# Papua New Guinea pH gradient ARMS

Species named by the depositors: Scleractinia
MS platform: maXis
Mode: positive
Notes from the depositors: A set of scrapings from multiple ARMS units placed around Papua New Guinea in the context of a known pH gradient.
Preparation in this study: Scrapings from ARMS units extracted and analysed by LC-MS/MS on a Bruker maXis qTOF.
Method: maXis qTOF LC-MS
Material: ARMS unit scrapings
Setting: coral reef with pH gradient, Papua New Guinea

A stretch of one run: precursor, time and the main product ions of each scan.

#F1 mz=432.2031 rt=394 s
++++ (over 70%) | 396.251
+++ (30 to 70%) | 215.095 147.079 397.252 229.103
++ (10 to 30%) | 274.896 414.351 107.093 283.131 110.978 249.912 430.210 214.112 389.176 173.074 217.112 427.939 136.110 216.969 232.136 343.090 365.204 143.088 98.985 233.157 405.174 239.053 271.728

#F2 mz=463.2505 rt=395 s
++++ (over 70%) | 341.169 253.192 461.297 122.067 293.150 421.133
+++ (30 to 70%) | 318.218 460.261 167.006 382.145 426.758 283.211 458.150 165.055 280.938 367.221 288.183 339.153 352.263 117.073 276.162 397.746 457.767 270.188 192.115 213.995 402.168 359.207

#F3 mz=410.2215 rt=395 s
++++ (over 70%) | 183.057
+++ (30 to 70%) | 200.083 182.070
++ (10 to 30%) | 202.083 119.087 184.060 185.054 147.081 220.128 148.046 295.225 139.033 180.113 184.088 198.069 253.195 189.038 233.963 95.088 165.063 181.154 301.157 165.088 179.137 207.211 218.955 173.095 342.229

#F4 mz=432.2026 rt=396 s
++++ (over 70%) | 275.121
+++ (30 to 70%) | 426.212 351.137 205.165 97.104 363.217 396.257 96.088 227.146 371.260 210.068 273.125 112.112 164.123 320.253 375.252 166.095 215.100 393.274 289.113 278.110 165.127 389.074 364.873 429.323 295.089 302.869 264.016

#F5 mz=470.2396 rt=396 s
++++ (over 70%) | 183.057 200.083
+++ (30 to 70%) | 378.221 185.057
++ (10 to 30%) | 182.074 202.080 201.089 342.239 410.291 380.225 179.149 107.082 133.067 135.118 421.161 294.109 339.158 196.166 301.133 121.099 165.109 165.933 216.085 107.966 317.084 112.086 230.104 449.249

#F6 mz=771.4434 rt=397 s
++++ (over 70%) | 745.381 381.200 605.372 310.127 452.210 259.251 243.126 227.954 279.160 367.180 507.058 669.255
+++ (30 to 70%) | 485.964 667.948 143.091 702.183 309.195 385.189 511.063 659.207 767.505 126.950 184.072 371.149 343.043 451.846 573.824 358.269

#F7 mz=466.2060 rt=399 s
++++ (over 70%) | 430.252 378.209
+++ (30 to 70%) | 371.235 112.048 431.259 299.155 136.992 176.061 464.279 414.093 243.219 276.159 173.071 387.317 170.957 179.060 308.108 321.247 370.235 161.098 401.188 143.084 260.014 260.191 432.266 238.054 303.254 432.203

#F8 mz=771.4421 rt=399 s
++++ (over 70%) | 355.213 457.193 313.121 237.186 417.693 315.131 158.966 310.120 441.232 97.968 203.078 755.391 295.147 341.213 769.367 369.192 451.081 291.133
+++ (30 to 70%) | 331.095 281.122 444.314 477.351 483.199 504.104 545.200 707.494 505.209 521.271

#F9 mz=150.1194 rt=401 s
++++ (over 70%) | 135.104
+++ (30 to 70%) | 134.096
++ (10 to 30%) | 120.081 136.107
+ (up to 10%) | 121.086 105.067 132.086 122.103 107.073 118.065 115.055 103.056 108.080 134.123 138.097 93.058 146.101 94.070 106.066 128.064 108.910 148.110 134.894 119.077 137.099

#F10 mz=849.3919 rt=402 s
++++ (over 70%) | 309.115
++ (10 to 30%) | 327.126 310.119
+ (up to 10%) | 328.130 311.118 293.140

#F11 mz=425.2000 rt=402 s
++++ (over 70%) | 309.115
+++ (30 to 70%) | 423.253 327.125
++ (10 to 30%) | 310.119 328.125 166.079 181.103 142.071 143.085 141.068 211.149 169.100
+ (up to 10%) | 271.167 155.089 229.159 117.073 129.074 183.114 205.122 343.105 253.085 408.261 182.084 311.131 145.067 273.111 307.095 230.110

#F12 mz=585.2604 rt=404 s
++++ (over 70%) | 315.132
+++ (30 to 70%) | 491.357
++ (10 to 30%) | 313.110 316.133 386.725 290.203 493.304 275.042 314.187 309.113 177.163 458.239 178.129 193.107 198.148 309.173 119.087 212.156 377.239 151.084 245.044 423.297
+ (up to 10%) | 137.096 338.336 430.128 505.512 565.341 151.116

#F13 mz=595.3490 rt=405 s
++++ (over 70%) | 531.738 479.356 593.308 571.290 511.328 327.184 211.024 312.834 383.192 285.140 307.221 341.216 393.257 251.179 345.242 181.055 475.260 194.056 263.162 459.305 533.079 158.013 249.177 438.001 590.751
+++ (30 to 70%) | 277.201 244.148 379.288

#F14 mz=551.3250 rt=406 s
++++ (over 70%) | 549.265 297.178 143.065 378.291 123.036 137.057
+++ (30 to 70%) | 549.228 119.049 340.022 98.067 379.027 479.308 403.717 175.109 323.140 391.290 459.126 349.265 132.086 509.260 549.185 183.109 379.279 525.246 336.162 163.156 262.910 268.101

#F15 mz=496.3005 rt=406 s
++++ (over 70%) | 95.053 238.214 258.146 494.325 246.914 253.160 287.153 367.282 175.132 283.097 107.965 382.397 217.203 211.015 382.868 493.392 249.180 393.190 400.987 474.224
+++ (30 to 70%) | 127.069 493.821 450.501 439.164 475.039 326.681 193.082 451.304

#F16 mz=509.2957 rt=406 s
++++ (over 70%) | 507.325
++ (10 to 30%) | 299.154 298.150 311.105 277.161 426.269 427.266 298.208 109.100 443.148 385.064 192.101 269.156
+ (up to 10%) | 276.152 199.152 362.905 489.363 263.162 325.204 463.130 268.154 297.140 303.201 435.228 507.386 123.116 300.159 386.232

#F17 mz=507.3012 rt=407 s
++++ (over 70%) | 299.156 277.159
+++ (30 to 70%) | 386.721 427.753 289.142 300.161 278.182 309.101 295.146 414.168 298.146 386.219 405.193 170.029 236.922 298.100 363.227 367.308 423.085 304.911 491.232 411.104 464.199 433.282 264.179 360.248 374.175 408.199

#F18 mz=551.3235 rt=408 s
++++ (over 70%) | 155.048 401.289 518.335 133.064 444.266 204.959 346.778 373.198 489.200 549.290 288.273 363.181 260.954 492.326 107.084 381.105 533.229 262.919 137.059 527.226 175.140 504.272 508.311
+++ (30 to 70%) | 460.302 478.240 517.328 219.160 481.073

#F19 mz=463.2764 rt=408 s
++++ (over 70%) | 157.014 405.284 256.899 284.098
+++ (30 to 70%) | 403.157 393.146 461.346 375.238 324.206 125.060 218.998 317.217 121.066 151.042 147.082 421.262 337.160 199.132 365.133 375.176 413.196 420.233 111.114 162.143 333.248 393.193 394.165 400.185

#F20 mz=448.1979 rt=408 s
++++ (over 70%) | 419.167 179.910 111.081 384.251 89.056 166.003 321.153 337.659 343.203 335.164 157.104 445.257 191.147 220.878 160.114 248.106 289.162 351.900 349.161 354.166 438.192 391.278 290.145 334.102 419.175
+++ (30 to 70%) | 181.086 348.232 365.149

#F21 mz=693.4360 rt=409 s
++++ (over 70%) | 184.075 375.242 158.965 318.185 485.233 512.037 346.893
+++ (30 to 70%) | 288.922 439.226 305.249 396.257 127.071 149.094 552.209 263.200 321.246 163.074 352.240 354.885 357.234 407.271 275.110 316.197 451.282 467.224 293.135 319.212 577.269

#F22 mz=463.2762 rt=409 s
++++ (over 70%) | 419.181
+++ (30 to 70%) | 105.073 294.314 400.846 152.137 365.140 276.144 248.234 321.185 401.168 305.235 379.126 450.272 433.145 374.029 437.188 122.062 186.083 199.091 337.161 145.104 161.128 300.945 195.080 311.276 387.225 201.012 211.093

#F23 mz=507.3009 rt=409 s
++++ (over 70%) | 299.155 298.147
+++ (30 to 70%) | 104.107 277.163 505.305 371.154 202.146 281.087 505.242 363.724
++ (10 to 30%) | 468.222 121.105 355.227 212.135 364.765 426.751 449.175 132.069 152.054 419.160 107.965 281.111 289.115 306.174 149.131 276.154 300.145 378.097

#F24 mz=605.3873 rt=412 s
++++ (over 70%) | 603.400 421.754
+++ (30 to 70%) | 321.129 433.114 117.099 262.237 359.256 408.277 310.874 507.362 184.069 395.277 109.100 219.041 254.099 361.126 525.356 543.366 123.085 351.192 557.185 164.139 322.193 451.047 143.008 273.151 371.203 380.726

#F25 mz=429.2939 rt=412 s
++++ (over 70%) | 311.296
+++ (30 to 70%) | 349.248 182.004 264.928 193.013 188.915 158.094 180.106 341.257 411.291 396.334 303.212 317.062 355.153 359.091 249.039 263.062 316.128 129.071 210.135 152.956 169.089 372.780 112.960 384.186 223.014 275.068 329.207

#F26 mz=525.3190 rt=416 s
++++ (over 70%) | 253.104 285.066 406.667 522.431 180.082 483.327 499.214 316.142 290.234 107.969 383.867 515.206 143.105 301.240
+++ (30 to 70%) | 347.135 462.279 465.309 316.241 286.297 352.342 339.249 377.274 446.246 463.233 243.135 398.886 481.294 523.375

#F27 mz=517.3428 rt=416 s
++++ (over 70%) | 252.136 171.116 243.034 177.019 225.016 273.218 459.314 185.135 306.217 306.151 189.118
+++ (30 to 70%) | 365.215 115.075 329.142 440.350 132.068 271.207 295.195 300.208 341.114 403.130 199.143 213.035 240.110 298.892 464.232 188.153 198.036

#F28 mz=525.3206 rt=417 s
++++ (over 70%) | 146.092 338.762 219.159 104.105 501.347 466.491 115.077 233.112 457.308 467.355 137.106 218.161 414.219 522.338 165.086 294.177 318.873 158.963 523.379 175.138 181.015 483.317 522.914
+++ (30 to 70%) | 311.113 314.164 485.346 203.140 252.904

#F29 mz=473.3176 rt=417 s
++++ (over 70%) | 341.133 226.254 169.040 341.258 455.229 183.061 301.140 136.913 241.157
+++ (30 to 70%) | 151.040 265.029 267.201 326.142 415.281 91.057 165.127 259.075 109.098 137.099 385.162 417.303 471.211 357.163 119.060 195.128 384.202 283.064 205.034

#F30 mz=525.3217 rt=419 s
++++ (over 70%) | 522.384 523.357 523.299
+++ (30 to 70%) | 395.298 414.904 380.439 330.683 473.814 373.215 375.688 291.022 505.200 341.059 440.698 260.975 279.203 426.920 279.230 484.351 307.110 335.135 457.146 209.086 255.233 457.057 406.274 469.850 203.121

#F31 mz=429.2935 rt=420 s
++++ (over 70%) | 384.179 233.997 332.201 158.958 135.091 211.100 326.250 233.215 307.131 134.091 321.205 346.883 134.959 369.242 401.195 380.090
+++ (30 to 70%) | 143.086 149.041 345.214 119.086 363.206 383.239 402.228 105.067 128.065 312.909 313.265 123.111

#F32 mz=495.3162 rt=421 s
++++ (over 70%) | 289.922 287.160 323.155 314.795 422.256 357.125 113.005 119.047 493.316 293.174 294.897 365.192 179.087 306.207 333.275 228.191 385.213 123.100 274.188 431.376 247.042 375.294 403.290 128.953 252.211
+++ (30 to 70%) | 207.056 479.309 401.151

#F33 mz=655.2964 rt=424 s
++++ (over 70%) | 215.179 433.279 177.124 339.161 184.072 271.125 335.156 403.302 343.220 592.205 439.153 597.388 147.041 307.208 312.142 361.274 365.223 373.223 252.177 354.883 406.875 529.314
+++ (30 to 70%) | 442.357 486.003 182.088 484.872 640.245 187.147

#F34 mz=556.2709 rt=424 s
++++ (over 70%) | 475.249 554.432
+++ (30 to 70%) | 508.821 497.211 295.164 389.259 400.303 425.255 288.129 333.130 435.274 214.114 260.923 553.101 165.045 448.882 540.874 377.135 416.315 554.347 201.112 368.279 385.178 499.228 515.319 554.311 364.318 229.148

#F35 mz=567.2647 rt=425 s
++++ (over 70%) | 547.238
+++ (30 to 70%) | 548.228 565.239 123.076
++ (10 to 30%) | 123.122 213.127 564.356 262.147 337.276 349.263 234.933 387.290 213.221 421.241 207.096 534.275 315.187 259.171 480.251 538.255 243.095 476.203 495.280 564.228 212.977 278.894 291.123 301.137

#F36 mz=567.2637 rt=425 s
++++ (over 70%) | 565.240 547.235
+++ (30 to 70%) | 565.343 548.232 223.011 137.098 495.268 209.134 476.220 494.257 565.376 226.942 124.940 449.197 481.144 537.284 284.864 481.210 403.297
++ (10 to 30%) | 435.855 452.230 465.226 181.122 217.115 262.933 316.137 332.944 476.377

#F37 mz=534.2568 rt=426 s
++++ (over 70%) | 532.316
+++ (30 to 70%) | 105.067 531.392 531.360
++ (10 to 30%) | 360.268 471.299 226.945 455.249 267.063 356.143 532.386 239.228 480.507 518.272 265.021 391.263 455.359 518.367 274.148 323.251 265.180 401.270 386.166 429.207 531.091 484.844 532.442 179.017

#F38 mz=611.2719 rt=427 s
++++ (over 70%) | 352.188 345.226 396.241 304.888 438.288 475.729 309.142 315.140 531.301 422.386
+++ (30 to 70%) | 413.270 409.226 476.063 609.349 199.095 305.037 442.327 355.220 423.037 574.352 575.354 289.207 177.169 275.200 149.133 273.222 502.063 608.361

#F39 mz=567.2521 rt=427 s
++++ (over 70%) | 213.081 538.117 352.192 350.271 108.052 119.084 210.114 147.118 317.139 547.230
+++ (30 to 70%) | 299.029 407.284 432.065 231.137 279.152 296.166 159.973 545.036 133.085 357.222 444.179 556.390 123.118 408.160 527.258 553.427 149.104 494.829

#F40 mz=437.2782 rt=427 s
++++ (over 70%) | 236.928 173.081 305.152 165.987 299.139 366.382 136.919 417.106
+++ (30 to 70%) | 362.329 403.365 175.140 281.178 127.116 167.109 328.694 263.068 435.227 297.091 322.192 173.134 420.303 297.132 262.194 313.147 345.179 374.164 248.919 364.267

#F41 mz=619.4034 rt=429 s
++++ (over 70%) | 461.282 551.393 121.097 135.116 335.214 539.402 158.961 365.157 259.203 320.166 545.878 435.199
+++ (30 to 70%) | 339.190 295.157 437.311 474.268 125.133 166.169 366.139 610.288 235.179 319.165 346.890 319.224 406.851 435.120 291.153 346.068

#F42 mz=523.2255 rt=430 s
++++ (over 70%) | 148.995 108.965 123.111 463.371 166.051 482.359 95.084 324.003 403.190 173.074 194.040 337.122 521.390 459.357 247.127 447.362 458.210 487.342 142.041 211.148 321.722 322.268 238.896 400.844
+++ (30 to 70%) | 249.080 289.218 347.287 385.248

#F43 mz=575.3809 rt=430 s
++++ (over 70%) | 459.165 379.388 405.147 190.126 515.359 137.133 313.141 236.932 573.338 95.090 201.126 302.215
+++ (30 to 70%) | 369.219 403.274 494.299 429.328 121.064 394.241 235.173 335.207 426.282 263.169 407.309 429.287 432.857 301.195 341.150 385.158

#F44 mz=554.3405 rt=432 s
++++ (over 70%) | 360.866 290.271 552.298 219.141 485.372 175.146 217.098 428.225 551.356 214.942 347.695 270.975 317.211 367.146
+++ (30 to 70%) | 416.161 285.924 425.260 474.958 528.211 256.089 435.162 551.323 385.229 404.110 516.282 270.199 295.065 434.283

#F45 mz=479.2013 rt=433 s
++++ (over 70%) | 305.249 229.000 172.007 195.072 279.153 299.208 95.088 121.099 254.250 261.898 349.281 425.164 477.308 187.092 319.227 433.067 209.045 97.062 291.156 391.117
+++ (30 to 70%) | 252.239 368.206 155.105 179.031 437.194 253.255 222.806 439.122

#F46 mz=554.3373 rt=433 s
++++ (over 70%) | 551.335
+++ (30 to 70%) | 371.233 552.342 295.164 175.132 367.313 347.194 175.952 485.103 157.104 490.210 538.150 139.112 255.124 387.747 439.239 290.196 378.275 213.174 486.322 535.314 297.136 399.208 345.153 473.388 476.254 488.713 491.246

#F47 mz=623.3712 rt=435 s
++++ (over 70%) | 605.396 621.447
+++ (30 to 70%) | 97.103 295.165 467.147 620.436 532.342 200.955 402.195 335.219 132.086 291.122 298.218 243.945 484.130 183.052 106.063 107.969 423.278 489.104 606.431 621.389 158.963 481.799 605.232 608.249 128.955 265.122

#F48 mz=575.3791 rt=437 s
++++ (over 70%) | 379.272 440.877 386.198 158.971 485.275 286.224 513.365 573.303 421.872 444.675 299.158 404.090 244.120 460.219 373.261 443.267 487.351 495.300 394.858 246.139 297.175 384.155 496.363
+++ (30 to 70%) | 359.249 417.254 516.381 554.787 266.157

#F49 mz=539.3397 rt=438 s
++++ (over 70%) | 259.168 479.353
+++ (30 to 70%) | 245.157 401.261 260.173 407.269 419.032 480.349 109.104 194.026 134.998
++ (10 to 30%) | 233.939 479.183 364.310 263.237 200.962 432.302 499.178 369.258 98.920 281.172 443.966 417.323 222.159 313.198 393.791 243.173 497.331

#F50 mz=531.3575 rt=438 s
++++ (over 70%) | 107.050 431.318 265.116 117.090 174.938 361.115 354.242 450.131 487.804 365.200 164.083 249.925 144.932 226.952 528.307 189.164 111.079 350.209 295.216
+++ (30 to 70%) | 331.186 146.106 213.155 115.073 413.217 110.104 327.153 353.232 388.372

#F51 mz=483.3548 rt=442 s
++++ (over 70%) | 372.161 262.204 142.953 278.900 307.193 215.053 312.183 481.166 149.131 277.257 368.137 165.157 156.086 425.296 215.172 185.134 191.184
+++ (30 to 70%) | 317.211 440.262 349.210 371.931 374.773 378.182 347.016 443.328 481.272 121.099 175.045
